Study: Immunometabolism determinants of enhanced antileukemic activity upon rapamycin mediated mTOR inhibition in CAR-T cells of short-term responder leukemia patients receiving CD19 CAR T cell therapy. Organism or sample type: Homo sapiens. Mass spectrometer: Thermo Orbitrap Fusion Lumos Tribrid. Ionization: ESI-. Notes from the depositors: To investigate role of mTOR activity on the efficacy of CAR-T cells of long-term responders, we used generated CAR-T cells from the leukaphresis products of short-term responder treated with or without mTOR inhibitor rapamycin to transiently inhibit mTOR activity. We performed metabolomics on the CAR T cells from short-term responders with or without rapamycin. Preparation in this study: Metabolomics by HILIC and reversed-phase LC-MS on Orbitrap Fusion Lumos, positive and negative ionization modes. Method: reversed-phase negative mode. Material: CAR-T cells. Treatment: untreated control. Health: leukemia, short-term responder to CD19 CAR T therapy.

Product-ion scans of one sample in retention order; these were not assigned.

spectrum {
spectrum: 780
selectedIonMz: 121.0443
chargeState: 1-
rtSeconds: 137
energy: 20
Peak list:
78.0577|100
77.0543|36
103.0306|8
}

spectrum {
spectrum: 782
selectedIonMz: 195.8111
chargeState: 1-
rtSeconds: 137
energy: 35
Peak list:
160.8418|100
89.0210|19
88.0480|10
113.0210|9
88.0147|9
114.0272|7
89.0543|4
90.0273|4
}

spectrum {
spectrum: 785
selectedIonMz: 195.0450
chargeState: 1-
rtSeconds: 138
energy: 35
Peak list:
160.8418|100
89.0210|65
88.0480|36
113.0210|35
88.0147|34
114.0273|26
89.0543|15
112.0147|13
60.0531|13
87.0417|13
96.9693|13
78.9588|12
61.0594|11
90.0273|11
96.9598|8
104.9287|7
}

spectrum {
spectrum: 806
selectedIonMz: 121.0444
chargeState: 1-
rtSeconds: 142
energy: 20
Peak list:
77.0543|100
121.0441|16
102.0273|5
}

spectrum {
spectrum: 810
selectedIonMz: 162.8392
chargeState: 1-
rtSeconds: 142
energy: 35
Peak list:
44.9979|100
118.9181|49
118.9924|45
162.8389|42
113.9187|30
125.8990|26
}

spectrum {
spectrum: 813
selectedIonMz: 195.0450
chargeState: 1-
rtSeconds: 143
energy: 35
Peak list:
89.0210|100
160.8418|98
113.0210|50
88.0480|49
88.0148|47
114.0273|38
89.0543|23
78.9588|20
96.9693|20
112.0148|19
90.0273|17
87.0418|17
104.9287|17
60.0531|16
61.0594|12
96.9598|10
88.9451|6
132.9352|6
}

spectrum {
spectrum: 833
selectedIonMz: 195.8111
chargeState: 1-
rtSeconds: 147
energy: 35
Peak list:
160.8419|100
89.0211|29
88.0148|13
113.0211|12
88.0480|11
114.0273|9
89.0544|6
87.0418|5
112.0146|5
60.0531|5
61.0594|4
}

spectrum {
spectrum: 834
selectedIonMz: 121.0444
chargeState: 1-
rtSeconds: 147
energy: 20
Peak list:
77.0543|100
121.0440|14
102.0272|5
75.0085|4
}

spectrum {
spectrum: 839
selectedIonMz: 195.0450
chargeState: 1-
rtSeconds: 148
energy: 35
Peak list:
160.8419|100
89.0211|81
113.0211|45
88.0148|37
88.0481|37
114.0273|33
89.0544|19
90.0274|17
112.0148|16
60.0531|16
78.9588|16
96.9693|14
104.9287|14
87.0418|13
96.9599|12
61.0594|11
68.0249|5
44.0249|5
}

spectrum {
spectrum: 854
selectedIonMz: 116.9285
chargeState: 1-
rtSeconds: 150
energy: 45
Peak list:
99.9254|100
116.9281|6
}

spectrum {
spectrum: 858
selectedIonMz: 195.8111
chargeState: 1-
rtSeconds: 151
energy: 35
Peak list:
160.8418|100
89.0210|22
88.0480|13
113.0210|11
88.0147|11
114.0273|7
89.0543|6
60.0531|5
112.0147|5
90.0273|5
}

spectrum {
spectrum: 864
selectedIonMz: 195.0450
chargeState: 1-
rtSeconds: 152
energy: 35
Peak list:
160.8418|100
89.0210|90
113.0210|45
88.0480|45
88.0148|41
114.0272|33
96.9693|22
89.0543|21
78.9587|19
104.9287|18
112.0147|18
61.0594|18
60.0531|17
90.0272|16
96.9598|14
87.0418|14
88.9451|6
59.0469|4
}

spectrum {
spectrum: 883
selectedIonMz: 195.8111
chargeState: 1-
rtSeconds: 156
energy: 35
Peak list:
160.8418|100
89.0210|29
88.0148|16
88.0480|15
113.0210|14
114.0272|13
90.0274|8
89.0543|7
87.0418|7
112.0148|6
60.0531|5
61.0595|4
}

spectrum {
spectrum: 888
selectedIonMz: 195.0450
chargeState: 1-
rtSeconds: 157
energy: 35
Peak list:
89.0210|100
160.8416|76
113.0209|61
88.0480|51
88.0147|50
114.0272|34
104.9286|22
96.9693|22
112.0146|21
87.0417|21
90.0272|20
78.9587|18
60.0531|18
96.9598|18
89.0542|16
61.0594|15
59.0468|7
88.9452|5
}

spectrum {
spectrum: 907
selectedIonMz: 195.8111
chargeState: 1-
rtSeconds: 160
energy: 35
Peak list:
160.8418|100
89.0210|29
88.0480|15
114.0272|13
113.0210|13
88.0147|12
89.0543|6
60.0531|6
61.0593|5
87.0418|4
}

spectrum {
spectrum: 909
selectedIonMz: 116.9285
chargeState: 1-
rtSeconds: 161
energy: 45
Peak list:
99.9254|100
116.9281|6
}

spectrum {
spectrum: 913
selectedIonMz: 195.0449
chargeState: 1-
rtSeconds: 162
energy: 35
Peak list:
89.0210|100
160.8417|93
88.0480|47
113.0210|45
88.0147|41
114.0271|32
104.9286|24
60.0531|24
96.9693|22
89.0543|21
78.9587|19
112.0147|18
90.0273|17
87.0417|14
96.9598|14
61.0593|13
59.0468|8
88.9449|6
}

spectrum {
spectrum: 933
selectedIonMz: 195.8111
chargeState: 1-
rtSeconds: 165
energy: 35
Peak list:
160.8418|100
89.0210|27
88.0480|14
88.0147|12
114.0272|9
113.0209|8
89.0544|7
87.0418|5
60.0532|5
90.0273|4
}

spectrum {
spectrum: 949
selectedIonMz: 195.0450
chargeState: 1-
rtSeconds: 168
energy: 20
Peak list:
113.0209|100
114.0272|78
160.8417|73
89.0210|66
88.0480|58
112.0147|49
104.9286|42
88.0148|36
96.9693|33
89.0543|19
87.0417|16
130.9921|15
96.9599|15
90.0273|13
132.0377|13
195.0444|10
60.0532|9
61.0595|9
}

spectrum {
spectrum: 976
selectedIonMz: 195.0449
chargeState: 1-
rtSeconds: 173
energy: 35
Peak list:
160.8417|100
89.0210|86
113.0209|53
88.0147|46
114.0272|42
88.0480|40
104.9286|34
89.0543|21
78.9587|19
60.0531|18
90.0272|17
112.0147|17
96.9692|16
87.0417|15
61.0593|14
96.9596|13
59.0469|6
65.9075|5
}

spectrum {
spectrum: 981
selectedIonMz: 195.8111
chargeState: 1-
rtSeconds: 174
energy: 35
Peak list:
160.8418|100
89.0210|31
88.0480|14
88.0148|13
113.0209|13
114.0272|8
87.0416|6
89.0544|5
61.0594|4
}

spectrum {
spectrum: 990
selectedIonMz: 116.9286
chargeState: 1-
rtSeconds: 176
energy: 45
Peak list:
99.9254|100
116.9281|6
}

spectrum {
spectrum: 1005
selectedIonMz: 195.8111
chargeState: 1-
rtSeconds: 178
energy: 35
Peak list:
160.8418|100
89.0210|25
113.0211|14
88.0148|11
88.0480|11
114.0273|9
112.0146|6
61.0594|5
60.0532|4
}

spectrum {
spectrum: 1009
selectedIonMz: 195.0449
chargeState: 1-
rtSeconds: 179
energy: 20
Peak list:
113.0208|100
114.0271|67
89.0209|63
160.8415|58
88.0479|56
104.9285|48
88.0146|39
112.0145|36
96.9692|21
89.0542|19
87.0415|18
130.9919|16
96.9598|15
132.9348|10
90.0272|8
195.0446|8
45.0217|7
60.0532|7
}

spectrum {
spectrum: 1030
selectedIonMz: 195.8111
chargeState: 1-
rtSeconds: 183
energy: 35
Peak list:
160.8418|100
89.0211|28
113.0211|15
88.0481|13
88.0148|11
114.0271|8
89.0543|6
60.0531|5
90.0273|5
89.9165|5
}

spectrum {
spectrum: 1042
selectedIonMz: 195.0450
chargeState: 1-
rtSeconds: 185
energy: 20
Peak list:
113.0209|100
89.0210|59
160.8415|56
114.0272|54
104.9286|44
88.0480|40
112.0146|36
88.0147|36
96.9692|30
130.9921|16
89.0542|15
90.0274|12
96.9599|12
87.0418|10
132.9346|10
132.0379|8
195.0443|7
49.0623|6
}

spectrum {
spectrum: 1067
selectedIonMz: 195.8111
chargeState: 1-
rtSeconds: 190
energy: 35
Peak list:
160.8416|100
89.0210|29
88.0480|15
113.0209|13
88.0147|13
114.0272|11
112.0146|8
89.0544|6
90.0273|6
}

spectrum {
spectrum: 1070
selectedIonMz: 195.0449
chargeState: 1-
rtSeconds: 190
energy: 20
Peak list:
113.0209|100
114.0272|72
89.0210|68
160.8415|63
104.9286|57
88.0147|44
112.0146|43
88.0480|40
96.9694|28
87.0417|21
130.9920|20
60.0532|17
89.0542|17
96.9598|15
90.0273|14
61.0594|10
195.0443|8
59.0469|7
}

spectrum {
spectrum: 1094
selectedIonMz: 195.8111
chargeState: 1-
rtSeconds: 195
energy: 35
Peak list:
160.8416|100
89.0210|28
88.0480|14
88.0147|12
113.0210|12
114.0272|11
89.0542|8
60.0530|7
112.0150|6
43.9793|4
}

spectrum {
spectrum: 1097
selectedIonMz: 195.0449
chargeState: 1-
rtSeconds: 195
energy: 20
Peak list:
113.0210|100
89.0210|56
114.0272|54
160.8416|51
88.0480|42
104.9286|32
112.0147|30
88.0148|21
96.9694|21
130.9922|15
87.0420|15
89.0543|15
90.0273|10
96.9599|9
132.9346|8
78.9588|8
61.0594|7
113.1537|7
}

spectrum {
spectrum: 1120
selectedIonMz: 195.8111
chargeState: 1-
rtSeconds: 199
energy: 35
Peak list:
160.8417|100
89.0210|25
113.0210|17
88.0480|16
88.0147|14
114.0273|11
60.0531|8
87.0417|7
90.0245|6
89.0546|5
112.0148|5
61.0779|4
}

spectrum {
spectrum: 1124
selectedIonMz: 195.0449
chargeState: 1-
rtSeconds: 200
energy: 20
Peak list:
113.0209|100
114.0272|88
89.0210|75
104.9286|75
160.8416|60
112.0146|54
88.0480|45
88.0147|44
96.9694|32
130.9922|28
87.0417|23
89.0544|20
90.0273|17
96.9600|16
195.0444|14
132.9346|12
60.0532|11
73.8917|9
}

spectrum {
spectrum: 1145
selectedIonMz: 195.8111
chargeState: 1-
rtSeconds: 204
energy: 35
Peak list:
160.8416|100
89.0210|30
113.0210|19
88.0481|12
88.0148|10
114.0273|10
90.0273|7
61.0595|5
89.0544|4
45.0053|4
46.9521|4
}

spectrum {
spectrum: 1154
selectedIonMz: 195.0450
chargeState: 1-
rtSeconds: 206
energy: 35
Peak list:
89.0210|100
160.8417|86
113.0210|57
88.0480|50
88.0147|49
104.9287|42
114.0272|36
78.9587|24
96.9694|18
112.0146|18
90.0273|16
87.0418|12
60.0532|12
130.9923|11
61.0593|10
89.0544|10
118.8689|9
96.9599|7
}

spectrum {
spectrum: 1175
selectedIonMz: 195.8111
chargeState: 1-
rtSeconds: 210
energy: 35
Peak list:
160.8417|100
89.0210|25
113.0210|20
88.0480|15
88.0147|13
114.0273|10
89.0543|8
87.0419|7
112.0152|4
87.9732|4
}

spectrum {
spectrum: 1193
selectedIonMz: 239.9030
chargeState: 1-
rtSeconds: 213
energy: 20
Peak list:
149.6185|100
149.6272|74
149.6097|65
151.9229|63
149.6358|48
149.6020|31
149.6435|27
56.0898|22
149.5932|21
51.3722|20
158.3473|20
68.1109|17
90.5560|17
93.5367|17
116.8514|17
49.1266|16
94.4400|16
73.7872|16
}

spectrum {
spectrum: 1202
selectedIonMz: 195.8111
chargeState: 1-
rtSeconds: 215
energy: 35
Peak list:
160.8417|100
89.0210|33
88.0481|17
88.0148|12
113.0210|11
87.0420|9
114.0274|9
40.9618|5
90.0273|5
89.0543|5
60.0532|5
66.9091|5
53.0219|4
}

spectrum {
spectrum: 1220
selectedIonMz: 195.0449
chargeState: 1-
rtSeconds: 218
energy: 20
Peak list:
113.0209|100
89.0210|77
114.0272|61
104.9285|56
112.0146|54
160.8416|42
88.0480|41
88.0146|36
130.9921|33
96.9693|26
87.0419|16
89.0544|16
96.9597|13
90.0272|12
132.9347|12
43.9500|11
120.1587|9
}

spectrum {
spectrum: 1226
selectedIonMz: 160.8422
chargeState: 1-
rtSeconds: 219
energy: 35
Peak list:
44.9979|100
104.9858|89
89.0241|65
59.0135|61
73.0292|51
143.8893|40
58.0695|39
62.9453|36
40.9523|32
92.0768|28
}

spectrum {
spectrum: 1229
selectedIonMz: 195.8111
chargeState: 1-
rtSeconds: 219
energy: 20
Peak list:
160.8416|100
113.0210|42
195.8106|41
89.0211|28
114.0273|27
88.0481|17
88.0147|16
112.0150|15
89.0543|7
54.0320|7
153.9198|6
50.9786|6
42.0072|6
}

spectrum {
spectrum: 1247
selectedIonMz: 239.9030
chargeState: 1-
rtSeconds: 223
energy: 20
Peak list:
149.6228|100
151.9230|91
149.6139|78
149.6313|60
149.6054|54
149.6394|29
149.5976|26
149.6472|23
133.2579|22
165.6625|20
82.8086|18
49.2475|18
195.0861|17
56.5218|16
44.7321|14
}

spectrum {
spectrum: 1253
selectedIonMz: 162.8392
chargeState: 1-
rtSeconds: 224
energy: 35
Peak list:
44.9979|100
118.9181|40
118.9923|40
92.9955|32
100.8870|30
91.0187|29
85.0881|28
48.9786|26
}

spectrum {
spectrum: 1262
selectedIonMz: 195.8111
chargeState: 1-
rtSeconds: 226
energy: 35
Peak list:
160.8416|100
89.0210|35
113.0210|21
88.0480|18
88.0148|18
114.0274|10
90.0273|8
87.0418|8
112.0146|7
89.0544|7
138.9303|6
60.0531|5
}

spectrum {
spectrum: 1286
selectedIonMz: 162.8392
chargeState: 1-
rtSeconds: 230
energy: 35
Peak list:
44.9979|100
162.8387|46
118.9920|44
40.9839|39
}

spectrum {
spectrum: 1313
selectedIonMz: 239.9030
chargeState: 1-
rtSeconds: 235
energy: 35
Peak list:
167.9179|100
151.9226|45
44.0321|37
91.0823|37
43.9504|35
114.0006|35
50.9832|33
92.9043|32
59.0271|31
}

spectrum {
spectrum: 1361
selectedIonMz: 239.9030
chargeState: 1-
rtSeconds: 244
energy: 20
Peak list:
149.6201|100
151.9230|50
149.5865|21
149.6613|20
114.6914|19
65.9856|16
}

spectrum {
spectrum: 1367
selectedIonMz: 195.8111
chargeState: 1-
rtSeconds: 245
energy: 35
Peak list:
160.8417|100
89.0210|29
88.0480|11
113.0212|11
114.0273|8
89.0544|7
88.0148|6
50.9621|6
40.9434|6
107.9532|5
71.9123|5
148.1116|5
}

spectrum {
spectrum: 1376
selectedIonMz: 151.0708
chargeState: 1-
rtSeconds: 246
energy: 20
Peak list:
88.0667|100
106.0772|84
151.0704|15
88.9877|8
86.0512|5
60.9928|4
}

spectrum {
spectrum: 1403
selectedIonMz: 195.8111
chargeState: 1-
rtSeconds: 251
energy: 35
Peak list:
160.8416|100
89.0211|30
113.0210|22
88.0148|16
114.0274|16
88.0480|14
60.0531|8
90.0272|8
89.0541|7
137.9600|6
49.0229|6
103.0398|6
47.9238|6
60.9571|6
89.9163|6
95.0449|6
62.0778|6
40.9079|6
}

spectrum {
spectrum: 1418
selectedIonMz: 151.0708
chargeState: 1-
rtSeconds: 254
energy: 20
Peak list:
88.0667|100
106.0772|71
151.0702|15
88.9877|14
122.9518|5
60.9929|5
}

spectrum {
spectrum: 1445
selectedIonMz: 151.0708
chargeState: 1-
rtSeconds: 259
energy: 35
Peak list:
88.0667|100
86.0510|56
106.0772|52
88.9877|6
60.9928|5
119.9587|5
40.9136|5
40.9506|4
45.0651|4
}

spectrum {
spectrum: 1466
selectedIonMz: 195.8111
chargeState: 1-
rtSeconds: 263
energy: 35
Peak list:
160.8417|100
89.0209|30
114.0274|14
88.0147|13
88.0481|11
113.0210|11
56.0299|8
168.9636|6
91.0618|6
86.0407|5
}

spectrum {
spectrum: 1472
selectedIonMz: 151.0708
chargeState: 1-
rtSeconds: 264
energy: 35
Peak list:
88.0667|100
106.0772|60
86.0510|48
88.9879|10
78.0526|6
119.1019|5
77.9907|5
}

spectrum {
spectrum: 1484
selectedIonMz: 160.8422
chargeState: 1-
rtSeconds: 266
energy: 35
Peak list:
44.9978|100
104.9859|89
89.0241|80
59.0135|77
73.0292|44
43.0187|43
116.0835|28
}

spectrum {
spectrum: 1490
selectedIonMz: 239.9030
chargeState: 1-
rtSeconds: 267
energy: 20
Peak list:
151.9229|100
109.0060|26
92.0612|26
84.0191|25
58.0055|25
119.0404|24
112.8483|23
43.0723|23
}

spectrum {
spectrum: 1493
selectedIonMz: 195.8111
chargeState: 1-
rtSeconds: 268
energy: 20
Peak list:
160.8417|100
89.0210|40
195.8106|37
113.0209|34
88.0147|30
114.0274|28
88.0482|21
112.0146|15
49.9614|11
}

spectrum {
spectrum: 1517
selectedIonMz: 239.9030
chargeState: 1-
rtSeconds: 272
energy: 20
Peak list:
151.9228|100
229.2551|24
183.1503|24
202.1622|23
229.2690|23
}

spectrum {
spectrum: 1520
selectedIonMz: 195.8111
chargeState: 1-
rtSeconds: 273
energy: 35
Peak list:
160.8416|100
89.0210|28
88.0148|17
114.0275|14
90.0272|14
113.0209|12
88.0481|12
158.8458|8
83.8802|7
}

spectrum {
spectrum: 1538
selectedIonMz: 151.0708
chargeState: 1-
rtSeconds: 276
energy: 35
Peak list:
88.0667|100
106.0772|54
86.0511|47
88.9878|9
94.9569|6
60.9929|6
96.0664|6
44.9978|5
124.1501|5
84.0153|5
}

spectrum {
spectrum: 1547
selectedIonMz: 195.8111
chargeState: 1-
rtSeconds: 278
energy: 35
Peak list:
160.8416|100
89.0210|29
113.0210|19
114.0272|17
88.0147|13
88.0481|11
78.9591|9
133.8873|8
125.1539|8
89.0543|8
51.9311|8
66.9312|7
65.9327|7
43.9776|7
}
